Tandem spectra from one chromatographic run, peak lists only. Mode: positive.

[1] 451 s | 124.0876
84.047,5
101.947,4
124.086,100

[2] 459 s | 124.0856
123.088,16
124.039,7
124.087,100

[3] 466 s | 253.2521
84.081,100
111.119,30
133.747,69
213.114,30

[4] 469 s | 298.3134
86.031,5
119.084,5
162.910,6
195.173,6
221.131,5
235.742,10
256.256,11
273.987,6
279.272,7
298.309,100

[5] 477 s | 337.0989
186.931,34
200.984,66
202.109,43
203.034,33
218.856,31
218.978,47
235.077,34
285.042,36
317.308,100
333.187,40

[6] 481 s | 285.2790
83.080,11
85.098,10
89.059,10
95.083,13
101.060,9
135.114,11
173.154,10
215.201,9
247.248,11
285.282,100

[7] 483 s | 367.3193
82.949,6
90.976,5
111.114,8
169.114,12
184.886,7
295.308,7
305.276,7
327.130,7
365.133,42
367.317,100

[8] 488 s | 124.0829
83.060,100
108.959,70

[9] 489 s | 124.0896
83.059,4
115.966,2
116.971,5
124.087,100

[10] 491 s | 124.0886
83.058,1
107.056,1
115.959,1
116.969,1
124.087,100

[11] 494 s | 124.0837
82.066,2
83.058,2
115.960,2
116.974,2
124.087,100

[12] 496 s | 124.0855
83.058,2
84.055,2
124.087,100

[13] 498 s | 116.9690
74.936,67
92.948,48
94.942,31
116.969,100

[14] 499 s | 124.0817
83.058,100
115.962,85
116.973,34

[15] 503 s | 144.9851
99.046,3
118.964,4
121.965,100
123.963,4
131.963,10
144.982,16

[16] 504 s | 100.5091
88.003,35
97.009,26
98.008,100
98.035,50

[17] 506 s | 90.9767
88.006,100

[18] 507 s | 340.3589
88.069,8
136.973,11
148.092,8
156.131,9
184.073,7
245.091,11
283.131,7
298.313,7
338.103,12
340.357,100

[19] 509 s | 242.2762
80.949,39
85.100,69
184.893,100
227.086,29

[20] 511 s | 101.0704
93.055,4
101.071,100

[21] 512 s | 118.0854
94.944,3
118.085,100

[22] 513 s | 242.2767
85.102,97
107.964,63
165.026,100
169.157,70
174.096,73

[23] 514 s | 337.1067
90.975,63
128.095,70
134.999,78
168.033,100
275.956,78
296.291,63
321.302,85

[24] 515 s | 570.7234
87.044,15
100.088,10
157.120,14
162.907,12
184.894,11
254.986,11
297.032,10
300.291,14
568.563,41
570.716,100

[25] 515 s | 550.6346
184.893,2
243.947,3
298.347,12
299.344,3
376.392,2
378.875,2
384.740,3
547.493,2
548.401,3
550.626,100

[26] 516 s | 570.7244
140.059,57
200.953,36
247.837,42
279.954,42
284.306,39
300.295,100
342.769,38
429.281,35
545.692,43
568.569,66

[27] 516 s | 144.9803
121.918,2
121.965,100
123.965,12
131.961,16
144.980,26

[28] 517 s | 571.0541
154.978,12
200.969,11
215.121,10
233.171,10
307.037,10
400.963,13
508.833,14
525.171,14
568.589,26
571.054,100

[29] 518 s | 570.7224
185.120,5
200.952,11
248.163,6
282.287,9
311.294,6
402.750,5
482.759,7
496.315,8
568.560,12
570.717,100

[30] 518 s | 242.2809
75.042,5
85.102,14
97.103,7
127.149,4
173.098,4
184.850,4
210.216,6
226.172,6
233.898,8
242.283,100

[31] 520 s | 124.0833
83.056,1
92.945,1
115.961,3
116.967,1
124.087,100

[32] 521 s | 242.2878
85.100,100
107.055,30
107.964,35
112.075,39
176.094,63
184.890,44
205.191,42

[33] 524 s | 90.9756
87.994,77
88.506,100
89.001,89

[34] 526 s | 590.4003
184.892,10
264.265,21
300.145,14
353.820,13
587.432,10
587.554,100
588.385,10
588.496,14
588.553,62
590.400,60

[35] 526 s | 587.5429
80.942,7
140.074,9
184.889,10
186.078,9
233.188,7
284.806,8
299.144,9
448.971,7
548.060,7
587.547,100

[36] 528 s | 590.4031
80.948,9
184.892,6
215.142,8
216.935,5
226.961,5
271.907,5
587.547,86
588.493,5
588.553,61
590.401,100

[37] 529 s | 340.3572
123.082,6
138.014,8
190.899,5
203.055,5
252.009,6
261.952,10
272.164,6
280.147,8
338.358,8
340.355,100

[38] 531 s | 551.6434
157.104,20
190.902,26
296.333,23
298.350,100
325.094,20
345.122,21
384.851,28
448.704,21
548.460,24
549.405,30

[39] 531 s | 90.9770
79.000,54
88.005,100

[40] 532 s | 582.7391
80.947,75
90.974,77
117.091,80
184.880,100
187.104,52
233.176,51
242.843,60
412.960,65
417.787,49
446.710,60

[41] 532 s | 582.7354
80.947,62
81.029,63
117.093,86
186.120,65
190.904,91
245.171,76
246.013,52
299.140,100
502.329,54
579.696,52

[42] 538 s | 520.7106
90.974,38
168.038,38
189.961,41
190.898,94
216.925,89
218.924,64
226.945,100
252.070,34
432.785,38
468.266,35

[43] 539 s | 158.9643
90.977,100
115.960,11

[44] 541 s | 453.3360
80.947,16
148.934,11
184.894,12
187.036,61
206.909,12
216.920,16
226.955,22
284.818,32
436.416,13
453.332,100

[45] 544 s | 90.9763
88.005,100

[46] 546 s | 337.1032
137.053,6
167.853,4
169.218,6
181.033,4
189.051,6
196.819,4
200.952,7
248.941,6
303.314,6
337.107,100

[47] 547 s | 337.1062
134.999,4
152.009,3
170.952,3
184.893,14
200.956,3
228.158,4
284.996,4
335.147,4
335.222,3
337.104,100

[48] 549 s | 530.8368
113.133,11
184.892,21
190.900,21
191.907,12
192.908,13
218.064,10
226.951,100
362.922,10
446.983,11
464.374,11

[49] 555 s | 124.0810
83.060,100
84.053,15
106.895,23
107.063,15
108.062,14
115.966,17

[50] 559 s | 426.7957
90.975,100
119.977,10
140.121,12
184.891,15
190.894,19
208.915,15
222.987,12
226.956,13
258.891,17
312.833,18

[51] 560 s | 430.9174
90.975,24
158.964,45
159.968,9
162.995,9
184.889,11
226.951,100
231.059,11
320.865,9
429.287,14
429.325,28

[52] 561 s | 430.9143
90.975,38
140.065,8
158.960,37
184.889,13
208.989,9
226.954,100
264.995,10
428.306,11
429.287,24
429.322,23

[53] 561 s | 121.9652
121.075,9
121.930,7
121.965,100
122.071,16
122.096,27

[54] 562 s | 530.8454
90.978,18
158.967,21
189.054,6
192.897,7
226.951,100
307.156,8
326.897,6
342.780,6
362.923,12
464.936,6

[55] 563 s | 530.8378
90.976,20
158.961,22
190.900,22
194.129,8
226.925,14
226.951,100
312.144,6
362.949,7
472.392,8
528.502,8

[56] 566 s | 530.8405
80.947,16
90.975,25
158.964,27
226.922,8
226.950,100
227.955,16
231.193,7
286.990,8
334.817,7
346.989,6

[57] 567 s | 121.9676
121.007,6
121.965,100
122.058,7
122.077,6
122.095,22

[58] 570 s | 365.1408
90.976,9
95.085,9
123.050,7
158.960,11
161.059,7
184.893,7
226.946,9
227.958,8
363.251,17
365.136,100

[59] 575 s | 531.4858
90.976,11
104.930,4
158.964,19
226.908,4
226.952,81
394.983,4
529.269,4
529.325,4
529.411,4
531.486,100

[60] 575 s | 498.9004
90.973,27
94.860,15
158.964,44
160.972,10
184.883,14
226.919,9
226.953,100
284.810,15
362.931,34
495.576,11

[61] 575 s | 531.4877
90.975,8
142.930,2
158.961,9
226.950,52
294.946,5
296.873,2
337.104,2
391.430,2
465.221,2
531.488,100

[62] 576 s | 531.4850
90.975,9
158.965,10
226.904,2
226.951,37
227.947,2
324.927,2
362.926,2
386.895,2
529.363,2
531.487,100

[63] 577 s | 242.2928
81.070,23
106.948,30
107.966,100
140.057,28
158.967,20
174.984,22

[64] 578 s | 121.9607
80.774,100
83.480,76

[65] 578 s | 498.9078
90.976,13
158.967,10
226.951,100
252.877,6
353.234,6
362.933,11
415.292,6
430.936,6
482.417,6
496.327,10

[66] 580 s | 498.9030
80.943,10
90.974,36
136.003,11
158.961,41
226.909,16
226.952,100
294.940,9
303.846,12
362.926,16
497.392,10

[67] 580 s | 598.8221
90.974,12
99.080,7
158.965,39
190.909,9
226.950,100
283.831,9
294.937,8
362.927,35
368.958,10
595.370,9

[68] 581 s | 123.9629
83.046,11
83.061,29
85.071,14
100.947,10
105.956,10
107.060,23
123.964,100

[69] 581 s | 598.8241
90.975,42
158.963,38
226.952,100
227.950,14
258.887,14
294.931,13
316.855,13
362.922,14
430.899,16
596.357,13

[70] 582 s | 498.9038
80.948,14
90.960,8
90.975,27
158.963,44
182.895,8
192.910,8
226.951,100
364.968,9
385.865,8
497.327,11

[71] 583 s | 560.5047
90.976,34
134.104,11
158.966,17
200.973,10
226.950,43
258.973,10
264.854,11
422.957,10
422.990,12
560.512,100

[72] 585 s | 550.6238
80.955,2
107.967,2
216.921,4
219.935,2
298.349,19
299.350,3
318.859,2
416.961,2
482.997,2
550.630,100

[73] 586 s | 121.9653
121.070,14
121.967,100
122.073,21
122.093,16

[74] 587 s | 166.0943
84.044,7
124.087,71
125.074,22
126.129,7
138.974,5
149.082,4
166.097,100

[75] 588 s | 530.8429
90.976,11
108.987,4
129.984,4
158.964,28
192.027,5
226.951,100
227.954,5
235.873,4
362.928,9
395.992,4

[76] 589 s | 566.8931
90.962,12
90.976,36
158.963,39
226.951,100
282.276,25
294.939,22
300.288,15
362.924,43
430.913,25
547.542,12

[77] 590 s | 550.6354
80.948,1
90.973,2
158.963,2
216.916,3
243.942,2
298.348,10
331.227,1
482.977,1
548.362,3
550.631,100

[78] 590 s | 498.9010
90.976,44
158.964,41
190.898,7
226.952,100
292.043,6
294.939,11
335.673,7
388.842,8
430.918,8
495.549,8

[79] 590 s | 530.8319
90.974,17
122.984,5
158.963,51
175.037,4
200.956,5
217.248,5
226.950,100
227.955,10
362.923,7
529.040,4

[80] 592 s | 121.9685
121.966,100
122.071,7
122.098,22

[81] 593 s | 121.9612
82.064,88
103.953,100

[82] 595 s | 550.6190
82.945,30
90.976,84
180.106,25
216.919,36
226.950,27
243.940,30
298.349,100
299.351,56
345.243,30
547.375,27

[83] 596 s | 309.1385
107.942,44
158.963,58
172.979,46
181.069,50
195.971,100
225.242,62
239.975,56
240.975,44
268.064,46
278.229,65

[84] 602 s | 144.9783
121.965,100
122.965,3
123.964,5
131.960,13

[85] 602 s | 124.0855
83.056,1
97.075,1
100.946,1
124.087,100

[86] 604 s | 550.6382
216.922,2
226.947,2
252.270,1
280.007,2
282.281,1
298.350,6
396.271,1
480.104,1
534.522,2
550.630,100

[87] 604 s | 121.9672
120.962,12
121.967,100
122.078,6

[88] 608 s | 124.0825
83.061,1
84.042,1
124.086,100

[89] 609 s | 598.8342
134.998,9
158.963,39
226.951,100
294.940,28
362.928,27
394.893,9
430.922,21
504.926,14
530.984,8
596.391,11

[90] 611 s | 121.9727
80.937,100

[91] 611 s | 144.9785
121.966,100
123.964,5
131.962,11
144.982,26

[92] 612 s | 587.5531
149.022,9
158.965,9
216.921,12
226.956,27
286.910,9
383.281,8
449.027,8
458.946,11
585.491,18
587.547,100

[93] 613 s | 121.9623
83.061,10
119.011,11
121.965,100

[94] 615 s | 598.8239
90.977,29
120.986,8
134.821,8
158.965,80
226.952,100
294.939,13
345.226,8
362.924,31
462.950,10
596.378,10

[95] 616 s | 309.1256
90.978,42
106.951,50
122.980,46
158.965,42
172.975,69
240.972,100
243.932,58
243.954,65
266.994,46
281.159,50

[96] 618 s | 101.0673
100.088,5
100.112,7
101.043,9
101.070,100
101.098,10
101.114,5

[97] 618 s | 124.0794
83.059,100
115.964,45

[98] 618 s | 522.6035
179.027,6
184.982,7
216.922,22
218.923,8
226.919,6
226.958,11
287.090,8
289.062,7
356.940,7
522.599,100

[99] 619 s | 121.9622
105.043,9
121.965,100

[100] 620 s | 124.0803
84.042,100

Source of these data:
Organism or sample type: Homo sapiens
MS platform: impact
Sample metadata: clinical group: healthy; method: C18 reverse phase, ESI positive, Maxis Impact HD; time: day 2; extract: ethanol-water (9:1); material: feces
Dataset: Malawi Legume Study
Accession: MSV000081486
